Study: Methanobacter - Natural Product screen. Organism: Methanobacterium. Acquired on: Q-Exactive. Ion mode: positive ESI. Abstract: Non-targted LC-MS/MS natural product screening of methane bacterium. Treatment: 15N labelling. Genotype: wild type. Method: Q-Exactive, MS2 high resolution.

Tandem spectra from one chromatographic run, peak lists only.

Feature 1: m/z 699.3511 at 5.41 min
91.9278 10
209.1154 4
249.1074 13
279.1079 4
293.1331 24
321.1283 5
325.1597 12
337.1598 61
353.1552 12
367.1710 4
385.1813 66
397.1812 100
613.3010 4
619.4686 4

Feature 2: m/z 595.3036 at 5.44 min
91.9277 2
151.0729 1
177.0885 6
187.0706 1
207.0991 7
217.0812 19
249.1071 44
261.1070 25
283.1511 5
293.1331 12
337.1594 100
369.1861 19
531.2520 2
563.2782 2

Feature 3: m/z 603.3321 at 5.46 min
163.0730 26
177.0885 35
207.0992 100
273.1673 9
283.1511 14
361.1639 9
364.8617 8
366.1401 8
386.7989 8
455.9597 9
458.9018 8
585.5409 8
601.1512 8
601.4351 9

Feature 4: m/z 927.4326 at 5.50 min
71.0625 54
85.0416 29
103.0650 55
141.0676 17
149.0836 19
169.0626 90
171.1277 100
199.1225 47
243.0889 23
243.1019 21
257.1300 15
261.1123 25
303.1352 23
365.1987 16

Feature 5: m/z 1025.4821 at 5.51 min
71.0624 39
121.0648 40
149.0728 64
167.0964 23
171.1276 68
199.1225 28
233.1069 56
243.0912 45
243.1015 97
261.1146 47
283.1091 100
301.1194 46
561.2287 47
579.2388 56

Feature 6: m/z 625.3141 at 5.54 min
207.0990 5
217.0809 14
249.1068 81
261.1065 8
263.1224 6
281.1327 20
293.1327 48
307.1484 4
323.1435 10
337.1591 100
355.1703 20
367.1701 63
369.1858 22
563.2774 5

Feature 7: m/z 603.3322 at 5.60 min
151.0727 24
153.0883 8
163.0727 10
165.0884 87
177.0884 10
195.0989 100
207.0990 31
227.1253 22
331.1724 8
391.6953 8
458.0710 7
468.4141 8
497.2508 7
522.1705 7

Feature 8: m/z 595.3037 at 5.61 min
165.0883 1
177.0884 1
249.1069 70
261.1066 1
281.1328 11
337.1592 100
595.3044 1

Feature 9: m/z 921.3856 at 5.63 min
101.0494 100
115.0520 19
121.0648 45
131.0622 30
141.0442 45
143.0469 26
147.0804 24
175.0754 18
189.0807 39
213.0784 28
261.1145 57
307.1322 19
319.1333 26
325.1562 23

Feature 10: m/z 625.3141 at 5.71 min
217.0814 6
249.1074 27
261.1073 39
263.1231 2
281.1334 2
293.1333 49
325.1599 69
337.1599 100
367.1708 1
563.2786 17

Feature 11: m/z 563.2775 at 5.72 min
85.0417 5
103.0652 4
169.0630 5
177.0887 3
207.0993 4
217.0815 7
243.0894 3
243.1024 3
249.1074 15
261.1073 44
263.1227 3
293.1334 57
325.1599 50
337.1599 100

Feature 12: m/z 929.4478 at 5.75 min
71.0625 35
85.0416 10
91.9278 11
103.0651 46
141.0677 10
169.0627 94
169.0992 37
170.0660 10
171.1278 100
199.1226 52
243.1020 32
261.1126 10
285.1252 27
303.1353 26

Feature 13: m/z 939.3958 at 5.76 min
101.0495 100
121.0649 84
131.0623 13
141.0444 51
143.0471 12
161.0860 12
189.0809 49
213.0788 69
233.1201 13
249.1150 14
261.1148 42
307.1327 12
325.1434 30
521.2413 26

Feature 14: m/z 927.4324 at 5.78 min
71.0625 49
85.0416 23
103.0651 62
141.0677 23
149.0837 22
169.0627 98
171.1278 100
199.1227 60
243.0891 19
243.1021 27
257.1303 18
261.1125 19
285.1250 16
365.1991 28

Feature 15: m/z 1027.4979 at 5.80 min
71.0624 24
85.0415 20
103.0650 46
141.0677 18
169.0626 100
171.1277 83
199.1225 70
243.0888 27
243.1019 32
257.1300 22
261.1123 36
267.1485 24
285.1247 24
303.1351 29

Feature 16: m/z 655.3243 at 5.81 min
187.0704 1
207.0990 2
217.0810 25
249.1069 31
261.1068 37
281.1330 8
293.1328 46
325.1591 51
337.1592 100
369.1860 17
531.2513 3
563.2778 19

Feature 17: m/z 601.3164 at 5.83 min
163.0727 60
165.0884 13
177.0884 59
195.0989 24
207.0990 100
209.1146 8
223.1304 11
225.1096 27
237.1095 8
239.1251 53
253.1406 24
269.1354 18
283.1508 26
301.1613 5

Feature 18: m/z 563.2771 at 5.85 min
85.0416 34
91.9278 14
131.0601 13
141.0678 16
165.0885 32
169.0628 38
177.0885 16
203.1069 13
243.1020 13
249.1070 33
261.1071 15
293.1329 79
325.1594 56
337.1595 100

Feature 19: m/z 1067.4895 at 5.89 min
169.0627 2
193.8812 2
355.1290 4
437.8212 2
469.2360 3
487.2462 14
557.2292 18
617.2989 7
627.2837 3
755.3436 3
847.3824 12
855.4088 7
1049.4813 100
1067.4917 20

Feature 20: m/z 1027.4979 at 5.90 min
71.0625 32
73.0781 19
85.0416 24
103.0651 55
169.0628 100
171.1278 93
199.1227 86
243.0892 28
243.1021 32
257.1303 28
261.1126 32
267.1487 22
285.1250 20
303.1354 35

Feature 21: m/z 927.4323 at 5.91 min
71.0625 36
85.0416 34
103.0651 64
131.0601 16
141.0678 20
149.0838 16
169.0628 96
171.1278 100
199.1227 52
243.0891 22
243.1022 23
261.1125 22
303.1354 21
365.1992 18

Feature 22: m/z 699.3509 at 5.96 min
177.0889 8
185.0552 2
207.0995 10
217.0816 11
249.1076 7
261.1076 11
263.1231 7
283.1515 4
293.1336 100
337.1602 22
369.1868 4
605.2899 2
637.3166 2
669.3427 4

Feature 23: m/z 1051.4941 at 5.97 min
427.1767 4
445.2260 3
473.1949 3
489.2632 24
557.2302 13
619.3168 12
653.3122 3
744.8365 2
755.3463 4
849.4006 13
855.4113 7
899.0810 3
943.9364 3
1051.4989 100

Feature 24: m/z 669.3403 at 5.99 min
86.9569 8
177.0888 42
195.0995 9
207.0995 34
249.1076 52
261.1073 13
293.1335 45
325.1603 8
337.1601 100
383.2030 8
397.1822 8
473.5127 8
563.7198 7
669.3436 8

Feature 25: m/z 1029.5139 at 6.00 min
73.0782 29
85.0417 32
103.0652 66
149.0839 24
169.0630 100
171.1280 91
199.1229 100
243.0894 24
243.1024 52
257.1307 25
261.1128 51
269.1646 30
285.1252 27
303.1358 54

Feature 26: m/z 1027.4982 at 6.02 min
71.0626 36
85.0417 28
103.0652 47
149.0839 24
169.0630 100
171.1280 89
199.1229 75
243.0894 24
243.1024 30
257.1305 20
261.1128 30
267.1490 21
285.1252 21
303.1356 30

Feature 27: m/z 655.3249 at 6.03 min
177.0887 5
217.0815 22
249.1075 33
261.1074 42
263.1230 10
293.1334 41
323.1442 17
325.1599 26
337.1599 48
355.1710 45
367.1710 100
369.1866 9
563.2791 6
593.2895 11

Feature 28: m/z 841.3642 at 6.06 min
116.9683 9
157.9610 9
177.0886 56
207.0993 100
239.1255 13
253.7435 11
283.1515 33
301.1619 15
431.9977 10
455.6533 9
459.1695 9
576.0684 9
620.2427 9
788.0076 10

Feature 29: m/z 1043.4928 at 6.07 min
73.0782 21
85.0416 25
103.0652 47
141.0678 25
169.0629 95
171.1279 100
199.1228 83
243.0893 27
243.1023 29
257.1306 20
261.1128 41
285.1252 24
299.1878 26
303.1356 35

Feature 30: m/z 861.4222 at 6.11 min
85.0417 27
103.0652 67
131.0602 14
141.0679 21
149.0838 24
169.0629 100
171.1279 62
199.1228 43
243.0893 23
243.1022 22
257.1305 20
261.1128 28
285.1251 19
303.1355 21

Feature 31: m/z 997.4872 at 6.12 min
71.0625 24
85.0417 18
103.0652 38
141.0677 19
149.0838 20
169.0628 100
171.1279 59
199.1228 65
243.0893 28
243.1022 30
257.1304 23
261.1127 33
285.1251 24
303.1356 36

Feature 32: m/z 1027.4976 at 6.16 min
71.0625 26
73.0781 16
85.0415 26
103.0650 51
169.0627 100
171.1277 83
199.1226 76
243.0890 26
243.1020 30
257.1302 19
261.1124 28
285.1248 21
299.1874 18
303.1352 34

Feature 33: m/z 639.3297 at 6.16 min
177.0885 1
217.0811 1
249.1071 6
261.1070 7
293.1328 35
307.1487 3
325.1594 12
337.1593 100
339.1755 3
351.1754 4
369.1860 25
563.2781 1
577.2937 1

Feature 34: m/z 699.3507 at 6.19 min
165.0885 31
177.0885 42
195.0990 32
207.0990 48
217.0811 7
249.1070 26
283.1509 13
293.1329 39
337.1593 100
381.1861 10
383.2015 7
575.2776 6
669.3404 6
699.3514 12

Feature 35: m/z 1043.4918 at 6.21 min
85.0415 29
103.0650 58
141.0676 20
149.0836 32
169.0626 100
171.1277 94
199.1226 90
243.0890 36
243.1018 43
257.1302 23
261.1123 41
283.1089 17
285.1247 33
303.1352 36

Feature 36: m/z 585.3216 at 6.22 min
163.0728 57
165.0885 50
177.0884 84
195.0990 50
207.0991 100
209.1146 12
223.1305 29
225.1095 6
237.1095 17
239.1252 34
253.1407 25
269.1355 17
283.1510 31
353.1554 5

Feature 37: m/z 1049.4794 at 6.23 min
253.1983 3
427.1748 3
453.0799 3
487.2462 11
520.2910 3
533.0139 3
557.2281 17
617.2990 12
755.3437 11
847.3802 11
863.8792 3
931.5052 3
965.8848 3
1049.4803 100

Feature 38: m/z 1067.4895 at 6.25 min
167.0834 3
169.0626 11
199.1226 4
427.1754 4
487.2455 6
525.7246 3
557.2280 16
563.2419 3
626.9222 3
673.0302 3
775.5260 4
847.3807 6
1049.4796 100
1067.4900 13

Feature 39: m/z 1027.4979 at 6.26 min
71.0625 28
85.0415 28
103.0650 51
141.0676 21
169.0626 100
171.1276 85
199.1225 76
243.0889 28
243.1019 30
257.1300 20
261.1123 26
267.1484 19
285.1246 22
303.1350 29

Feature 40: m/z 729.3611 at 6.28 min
165.0884 6
177.0884 41
195.0988 18
207.0991 42
217.0811 8
249.1070 14
261.1067 26
263.1225 5
283.1509 17
293.1328 100
337.1591 87
367.1704 6
369.1858 7
381.1857 5

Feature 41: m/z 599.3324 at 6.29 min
163.0727 44
165.0884 14
177.0883 75
195.0990 13
207.0990 100
223.0940 6
237.1096 5
239.1252 32
253.1407 11
283.1508 21
311.2059 4
329.2169 5
341.1960 4
599.3328 28

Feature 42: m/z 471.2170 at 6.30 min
163.0727 4
177.0884 2
217.0811 8
249.1069 7
261.1068 13
263.1227 2
277.1013 1
293.1328 27
303.3067 1
321.1279 34
335.1435 6
353.1546 100
367.1701 13
439.1711 1

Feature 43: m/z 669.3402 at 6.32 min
163.0729 5
177.0884 20
207.0989 13
217.0812 12
249.1070 13
261.1068 14
263.1224 10
293.1328 100
337.1592 67
351.1750 10
367.1700 9
369.1861 18
383.2013 14
607.3038 23

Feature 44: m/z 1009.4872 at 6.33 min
71.0624 14
149.0728 44
167.0964 33
169.0626 34
171.1277 39
199.1226 25
227.1068 16
233.1069 36
233.1200 18
243.0912 57
261.1147 50
279.1250 25
563.2436 100
581.2543 27

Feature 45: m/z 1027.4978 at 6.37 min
71.0625 22
85.0416 21
103.0650 42
169.0627 100
171.1277 69
199.1226 69
243.0889 21
243.1020 30
257.1302 21
261.1125 32
267.1486 22
285.1248 19
299.1874 18
303.1352 35

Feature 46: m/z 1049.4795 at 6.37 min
232.1752 5
487.2459 21
557.2280 14
585.7914 4
617.2990 8
630.9722 5
722.1166 5
755.3438 6
784.4088 4
847.3817 6
855.4111 6
1036.0946 5
1039.2043 4
1049.4805 100

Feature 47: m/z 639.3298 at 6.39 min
163.0728 9
177.0885 13
207.0990 9
217.0812 7
225.1028 5
249.1072 7
253.1408 2
261.1069 14
279.1125 5
293.1329 80
337.1594 100
369.1861 26
413.2123 3
639.3300 3

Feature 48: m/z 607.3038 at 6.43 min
163.0728 12
177.0886 17
207.0992 16
239.1393 14
261.1071 61
293.1330 10
324.6577 10
337.1595 100
352.0158 10
355.3833 9
437.4373 9
438.3597 9
549.4642 10
575.2790 11

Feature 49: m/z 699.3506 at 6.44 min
163.0729 2
177.0885 3
207.0992 6
261.1071 37
293.1331 46
325.1596 24
337.1596 100
355.1708 2
369.1865 2
413.2126 3
575.2781 22
607.3048 14
639.3312 2
651.3308 2

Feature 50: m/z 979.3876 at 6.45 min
169.0627 20
323.0916 7
337.0370 6
384.8329 6
417.1452 51
444.7053 7
459.1555 100
463.6616 6
473.0325 6
660.9587 6
821.3414 8
857.7906 6
961.3779 8
979.3898 71

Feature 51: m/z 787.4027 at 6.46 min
177.0885 72
207.0992 67
261.1070 13
283.1512 6
293.1330 6
310.1484 24
337.1595 100
381.1863 16
397.1809 13
411.1968 22
441.2069 6
473.2329 13
651.3318 20
787.4044 6

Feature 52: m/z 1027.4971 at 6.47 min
71.0625 24
73.0781 18
85.0416 22
103.0651 57
141.0677 18
169.0628 100
171.1278 91
199.1227 78
243.0890 21
243.1021 32
257.1303 18
261.1125 30
285.1249 20
303.1353 25

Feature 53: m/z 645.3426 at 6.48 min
163.0729 38
177.0885 82
193.1199 2
195.0990 3
207.0992 100
209.1148 3
223.1306 6
225.1099 2
237.1096 5
239.1253 11
253.1409 10
269.1356 8
283.1512 22
475.2274 2

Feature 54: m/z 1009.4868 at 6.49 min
145.0649 22
149.0729 49
167.0965 53
169.0627 36
171.1279 43
185.0963 22
199.1228 21
227.1070 22
233.1071 44
233.1202 28
243.0912 82
261.1149 42
563.2440 100
581.2546 34

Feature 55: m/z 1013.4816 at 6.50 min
71.0625 27
85.0416 23
103.0651 32
149.0837 19
169.0627 68
171.1278 95
199.1227 100
243.0891 19
243.1020 20
257.1304 17
261.1125 27
285.1249 18
303.1353 25
451.2489 15

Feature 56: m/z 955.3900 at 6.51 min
101.0495 51
121.0649 100
141.0444 50
147.0572 22
147.0806 37
173.0963 54
175.0522 49
203.0470 25
213.0786 52
215.0601 41
243.0680 26
291.1377 28
293.1044 24
315.1016 42

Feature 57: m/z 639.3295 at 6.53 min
217.0812 4
249.1073 2
261.1072 4
263.1229 1
293.1332 53
325.1597 52
337.1597 100

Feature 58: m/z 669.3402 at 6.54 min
217.0811 1
261.1071 9
263.1228 2
293.1331 39
325.1596 70
337.1596 100
607.3057 1

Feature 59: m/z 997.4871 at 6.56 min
71.0626 28
85.0416 24
103.0652 43
141.0679 21
169.0629 94
171.1279 100
199.1228 75
227.1071 17
243.0893 20
243.1022 27
257.1303 24
261.1127 43
299.1876 17
303.1353 31

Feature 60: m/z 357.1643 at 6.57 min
163.0728 5
165.0884 100
177.0883 18
193.0832 1
195.0989 33
207.0990 10
215.0890 5
357.1672 6

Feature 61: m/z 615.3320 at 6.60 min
163.0727 42
165.0883 6
177.0883 100
193.0833 5
195.0989 7
207.0989 94
209.1145 6
225.1095 5
237.1094 9
239.1250 25
253.1405 44
269.1353 18
273.1668 6
283.1508 31

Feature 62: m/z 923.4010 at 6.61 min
121.0647 68
141.0442 24
147.0804 32
161.0835 29
173.0961 100
177.0806 33
213.0784 30
245.0703 43
249.1146 62
265.1583 17
271.1819 16
277.1093 28
285.0779 29
293.1529 22

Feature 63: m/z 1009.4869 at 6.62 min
149.0728 43
167.0964 22
169.0626 22
171.1276 33
199.1225 20
203.1067 16
227.1068 13
233.1069 33
233.1200 17
243.0913 46
261.1147 37
279.1250 30
563.2436 100
581.2542 21

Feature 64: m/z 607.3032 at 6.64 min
261.1069 26
269.9649 2
299.0894 2
301.2783 2
331.1024 10
337.1594 100
349.1133 12
369.1859 28
384.9499 2
392.8942 2
413.8910 2
493.0036 2
531.7073 2
586.5947 2

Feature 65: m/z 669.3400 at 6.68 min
177.0884 2
261.1067 21
293.1328 22
325.1591 22
337.1592 100
369.1857 19
607.3039 6

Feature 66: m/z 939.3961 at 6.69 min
121.0648 100
141.0442 47
143.0470 21
147.0804 66
161.0835 33
173.0962 96
177.0807 43
213.0784 57
245.0704 54
245.0832 34
249.1147 82
259.0989 39
277.1094 29
285.0779 26

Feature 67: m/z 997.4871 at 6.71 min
71.0624 24
85.0415 15
103.0650 50
149.0836 14
169.0626 100
171.1276 63
199.1226 78
243.0890 22
243.1019 29
257.1301 14
261.1124 28
285.1248 26
299.1873 17
303.1351 30

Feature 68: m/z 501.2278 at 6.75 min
163.0727 37
177.0883 22
207.0989 5
276.1298 12
308.1195 4
313.7635 3
321.1281 4
326.1971 3
327.8300 3
337.1590 100
371.1371 3
397.1806 17
407.7519 3
468.6547 3

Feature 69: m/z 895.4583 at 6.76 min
91.9276 6
205.0810 4
217.0809 5
249.1067 22
261.1067 19
281.1325 5
293.1327 40
325.1591 27
337.1590 100
369.1856 13
487.2248 17
519.2505 13
563.2781 5
708.7570 5

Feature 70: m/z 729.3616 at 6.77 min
177.0883 74
207.0989 71
217.0810 14
261.1066 56
291.1169 17
293.1326 96
323.1435 29
325.1591 17
337.1591 96
355.1702 43
367.1700 100
369.1854 29
399.1962 34
637.3139 12

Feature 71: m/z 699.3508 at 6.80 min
177.0883 7
207.0989 7
261.1067 29
263.1223 6
293.1326 46
305.1326 4
323.1436 9
325.1590 26
337.1590 100
355.1700 83
367.1701 50
369.1858 11
607.3036 4
637.3133 2

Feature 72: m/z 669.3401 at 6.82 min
177.0883 2
207.0989 3
217.0808 7
261.1066 10
263.1223 10
293.1325 78
305.1324 6
307.1482 2
323.1434 14
325.1590 39
337.1590 100
355.1700 32
367.1700 88
369.1854 6

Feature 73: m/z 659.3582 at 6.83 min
163.0730 22
177.0887 100
207.0993 99
208.1027 1
209.1150 5
223.1308 5
237.1097 6
239.1254 9
253.1410 12
254.1443 1
269.1359 2
283.1513 24
301.1621 1
329.1932 3

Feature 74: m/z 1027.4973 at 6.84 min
71.0625 37
85.0416 24
103.0651 53
141.0678 23
149.0837 32
169.0628 100
171.1279 88
199.1228 98
243.0892 19
243.1021 30
257.1304 24
261.1127 31
267.1487 19
303.1353 41

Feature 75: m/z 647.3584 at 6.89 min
91.9279 14
163.0729 13
165.0886 30
177.0885 46
195.0991 30
207.0992 100
223.1308 10
237.1098 15
239.1254 28
253.1410 13
283.1513 30
382.3773 9
559.0560 9
588.4434 9

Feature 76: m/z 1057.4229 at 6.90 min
85.0416 18
121.0649 100
141.0444 37
143.0470 15
147.0807 43
167.0237 16
173.0963 51
191.0601 32
213.0787 43
215.0603 23
231.0552 43
259.0498 26
263.0940 40
309.1479 16

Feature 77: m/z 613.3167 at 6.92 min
163.0729 20
177.0885 100
193.0834 5
207.0992 92
209.1149 2
223.0941 2
223.1306 4
237.1097 6
239.1253 6
253.1408 10
267.1200 7
269.1357 1
283.1512 15
285.1303 2

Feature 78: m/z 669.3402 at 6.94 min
177.0882 12
207.0990 11
253.1405 2
261.1066 20
291.1169 3
293.1326 29
323.1435 3
325.1591 32
337.1590 100
367.1701 34
369.1856 14
399.1960 8
507.0261 2
607.3026 5

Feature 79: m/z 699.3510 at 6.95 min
177.0882 6
207.0988 7
261.1066 39
291.1170 19
293.1325 33
323.1432 13
325.1591 22
337.1589 96
367.1700 100
369.1856 29
385.1808 8
397.1806 36
399.1960 33
637.3138 8

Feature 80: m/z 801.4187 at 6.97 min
177.0883 62
207.0989 57
310.1479 35
315.3423 6
337.1591 100
381.1855 18
411.1965 24
432.1956 5
439.2280 7
443.2221 8
487.2478 9
603.6937 6
699.9730 5
801.4182 22

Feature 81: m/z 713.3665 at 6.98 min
177.0883 15
185.0547 4
207.0990 13
261.1067 51
275.1223 61
293.1328 18
307.1483 26
325.1593 14
337.1590 100
339.1751 8
351.1753 19
369.1856 65
607.3034 15
621.3186 4

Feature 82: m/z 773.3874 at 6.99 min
91.9268 8
177.0881 25
207.0988 32
261.1064 14
271.0826 4
283.1506 7
300.2103 4
337.1588 100
367.1692 4
383.2013 4
554.7283 4
586.5786 4
711.3503 15
747.1760 4

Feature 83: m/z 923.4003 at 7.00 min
101.0493 100
121.0647 72
131.0620 34
141.0441 48
143.0468 23
147.0803 23
161.0836 19
161.0856 36
173.0960 52
189.0804 56
213.0783 83
261.1143 47
309.1476 19
505.2455 23

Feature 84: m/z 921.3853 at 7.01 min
101.0493 100
121.0647 75
147.0803 51
161.0834 25
161.0856 25
171.0569 26
173.0961 49
189.0806 43
213.0782 43
213.1271 27
261.1143 50
307.1321 30
325.1428 24
325.1561 36

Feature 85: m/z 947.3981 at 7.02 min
307.0959 6
334.8582 4
401.1490 66
425.1488 6
428.0857 4
443.1594 100
502.9163 4
587.2621 4
595.0497 4
645.2806 5
789.3508 7
914.7274 4
929.3879 24
947.3975 45

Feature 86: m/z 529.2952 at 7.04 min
91.9269 9
117.8477 3
163.0727 10
177.0884 15
193.0835 5
195.0990 3
207.0990 3
249.7546 3
297.2004 3
337.1590 4
373.2701 3
381.1857 4
418.8263 3
529.2955 100

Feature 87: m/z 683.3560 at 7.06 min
163.0727 20
177.0883 16
207.0989 15
261.1068 33
293.1327 43
307.1481 16
325.1592 32
337.1591 100
339.1753 35
351.1752 52
369.1859 15
413.2118 10
651.3300 8
683.3561 16

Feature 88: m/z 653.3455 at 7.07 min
185.0546 2
207.0990 1
217.0811 6
261.1068 4
263.1224 10
293.1328 71
307.1482 32
325.1592 37
337.1592 96
339.1753 50
351.1753 100

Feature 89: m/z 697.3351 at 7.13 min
163.0727 16
177.0883 96
207.0989 61
245.0755 14
253.1405 19
261.1066 12
321.1281 39
337.1589 46
351.1388 100
383.1648 43
428.1963 10
473.9493 10
615.1434 10
629.8321 10

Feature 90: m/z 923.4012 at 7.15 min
101.0493 100
121.0647 60
125.0362 15
131.0622 24
141.0441 27
147.0803 32
161.0857 24
173.0960 44
189.0806 37
195.0548 15
213.0783 36
233.1200 26
261.1144 27
291.1375 19

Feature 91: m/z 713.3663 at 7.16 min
165.0884 6
177.0883 42
207.0989 48
261.1067 31
273.1067 6
283.1508 8
293.1326 17
337.1591 76
369.1857 24
381.1858 5
383.2015 4
413.2119 33
651.3298 100
683.3561 4
